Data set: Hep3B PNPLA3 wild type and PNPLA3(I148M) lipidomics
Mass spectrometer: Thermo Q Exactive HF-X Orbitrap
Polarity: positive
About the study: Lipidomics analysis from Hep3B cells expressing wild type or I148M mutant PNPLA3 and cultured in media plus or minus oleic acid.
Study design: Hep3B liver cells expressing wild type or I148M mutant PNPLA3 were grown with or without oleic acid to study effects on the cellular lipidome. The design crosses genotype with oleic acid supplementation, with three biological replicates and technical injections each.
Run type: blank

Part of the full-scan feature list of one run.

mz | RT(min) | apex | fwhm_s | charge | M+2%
343.0446 | 0.05 | 1.7e6 | 14 | - | -
255.2191 | 0.28 | 1.8e6 | 5 | 2 | -
393.2090 | 0.28 | 9.8e5 | 4 | - | -
248.2113 | 0.28 | 8.3e5 | 4 | - | -
344.2276 | 0.29 | 5.2e6 | 4 | 1 | -
388.2537 | 0.29 | 5.1e6 | 4 | 1 | -
432.2800 | 0.29 | 4.3e6 | 4 | 1 | -
261.1306 | 0.29 | 3.5e6 | 4 | - | -
217.1045 | 0.29 | 3.5e6 | 4 | 1 | -
239.1487 | 0.29 | 3.3e6 | 5 | 1 | -
300.2014 | 0.29 | 3.1e6 | 5 | 1 | -
476.3062 | 0.29 | 2.8e6 | 4 | 1 | -
256.1752 | 0.29 | 2.1e6 | 5 | 1 | -
305.1567 | 0.29 | 1.9e6 | 4 | - | -
520.3325 | 0.29 | 1.9e6 | 4 | 1 | -
283.1749 | 0.29 | 1.9e6 | 5 | 1 | -
327.2010 | 0.29 | 1.4e6 | 5 | - | -
349.1830 | 0.29 | 1.3e6 | 4 | - | -
564.3586 | 0.29 | 1.1e6 | 4 | 1 | -
608.3847 | 0.29 | 8.4e5 | 4 | 1 | -
287.0805 | 0.31 | 5.2e6 | 4 | 1 | -
453.3431 | 0.31 | 5.0e6 | 4 | 1 | 4
475.3251 | 0.31 | 1.3e6 | 3 | 1 | -
227.1753 | 0.32 | 6.4e6 | 5 | 1 | -
223.0147 | 0.32 | 8.3e5 | 6 | 1 | -
227.0702 | 0.34 | 1.1e6 | 8 | 1 | -
370.2948 | 0.40 | 1.3e6 | 5 | 1 | -
313.1618 | 0.43 | 8.8e6 | 4 | 1 | -
308.2064 | 0.43 | 6.4e6 | 5 | 1 | -
244.1906 | 0.43 | 2.6e6 | 5 | - | -
226.1800 | 0.43 | 2.6e6 | 5 | - | -
291.1799 | 0.43 | 2.1e6 | 4 | - | -
336.2377 | 0.43 | 1.8e6 | 4 | - | -
357.1880 | 0.43 | 1.2e6 | 4 | - | -
266.1725 | 0.43 | 1.2e6 | 4 | - | -
352.2327 | 0.43 | 1.1e6 | 4 | - | -
401.2142 | 0.43 | 9.6e5 | 4 | - | -
225.1959 | 0.43 | 9.4e5 | 4 | - | -
526.4309 | 0.45 | 3.0e6 | 7 | 1 | -
570.4572 | 0.45 | 2.9e6 | 9 | 1 | 8
614.4833 | 0.45 | 2.8e6 | 8 | 1 | 8
658.5095 | 0.45 | 2.4e6 | 8 | 1 | 7
482.4047 | 0.45 | 2.2e6 | 8 | 1 | -
584.4727 | 0.45 | 1.8e6 | 7 | 1 | 6
702.5356 | 0.45 | 1.8e6 | 8 | 1 | 8
540.4465 | 0.45 | 1.7e6 | 7 | 1 | 6
600.4677 | 0.45 | 1.7e6 | 8 | 1 | 8
628.4989 | 0.45 | 1.6e6 | 7 | 1 | 8
644.4938 | 0.45 | 1.6e6 | 7 | 1 | 6
556.4414 | 0.45 | 1.6e6 | 10 | 1 | -
496.4203 | 0.45 | 1.5e6 | 8 | 1 | -
746.5616 | 0.45 | 1.4e6 | 7 | 1 | 9
672.5248 | 0.45 | 1.3e6 | 7 | 1 | -
688.5200 | 0.45 | 1.2e6 | 8 | 1 | 13
716.5507 | 0.45 | 1.1e6 | 7 | 1 | 9
468.3890 | 0.45 | 9.4e5 | 8 | 1 | -
732.5460 | 0.45 | 9.3e5 | 7 | 1 | -
438.3786 | 0.45 | 9.0e5 | 9 | 1 | -
790.5879 | 0.45 | 8.3e5 | 9 | 1 | 14
274.2738 | 0.46 | 3.8e6 | 15 | 1 | -
228.1957 | 0.46 | 2.2e6 | 4 | 1 | -
512.4153 | 0.46 | 1.4e6 | 9 | 1 | -
250.1775 | 0.46 | 9.7e5 | 4 | - | -
452.3943 | 0.46 | 8.4e5 | 8 | 1 | -
208.0393 | 0.51 | 9.6e5 | 23 | 1 | -
227.0701 | 0.53 | 1.4e6 | 17 | 1 | -
226.0119 | 0.56 | 9.2e5 | 33 | 1 | -
504.0405 | 0.62 | 4.8e6 | 21 | 1 | 40
487.0140 | 0.62 | 2.2e6 | 21 | 1 | 41
304.2996 | 0.71 | 1.7e6 | 5 | 1 | -
452.3214 | 0.73 | 1.4e7 | 5 | 1 | 5
457.2767 | 0.73 | 3.4e6 | 5 | 1 | 5
480.3528 | 0.73 | 9.6e5 | 5 | 1 | -
287.0805 | 0.82 | 1.2e6 | 37 | 1 | -
344.2276 | 0.84 | 1.3e6 | 32 | 1 | -
388.2537 | 0.84 | 1.2e6 | 40 | 1 | -
239.1487 | 0.87 | 1.6e6 | 21 | 1 | 4
300.2014 | 0.87 | 1.4e6 | 27 | - | -
261.1307 | 0.87 | 1.1e6 | 9 | 1 | -
256.1752 | 0.87 | 1.0e6 | 20 | 1 | -
283.1749 | 0.87 | 8.2e5 | 28 | 1 | -
217.1045 | 0.89 | 2.8e6 | 10 | 1 | -
215.1253 | 0.90 | 1.2e6 | 11 | - | -
437.3735 | 0.92 | 4.4e6 | 5 | 1 | 8
441.3683 | 0.92 | 8.3e5 | 5 | 1 | -
273.1670 | 0.95 | 9.8e5 | 9 | 1 | -
274.2738 | 0.97 | 3.2e6 | 15 | 1 | 2
261.1096 | 1.01 | 1.5e6 | 12 | 1 | -
432.2800 | 1.01 | 8.0e5 | 46 | - | -
337.1043 | 1.17 | 1.9e6 | 13 | 1 | 3
343.2952 | 1.25 | 1.4e6 | 7 | 1 | -
365.1357 | 1.41 | 2.0e6 | 12 | 1 | 3
288.2531 | 1.41 | 1.4e6 | 16 | 1 | -
281.2950 | 1.78 | 1.3e6 | 19 | 1 | -
281.2950 | 2.28 | 1.1e6 | 26 | - | -
480.1570 | 2.40 | 2.1e6 | 16 | 1 | 26
485.1124 | 2.40 | 1.7e6 | 17 | 1 | 25
371.1011 | 2.40 | 1.3e6 | 19 | 1 | 18
463.1303 | 2.40 | 1.1e6 | 16 | 1 | 28
297.0823 | 2.40 | 8.4e5 | 16 | - | -
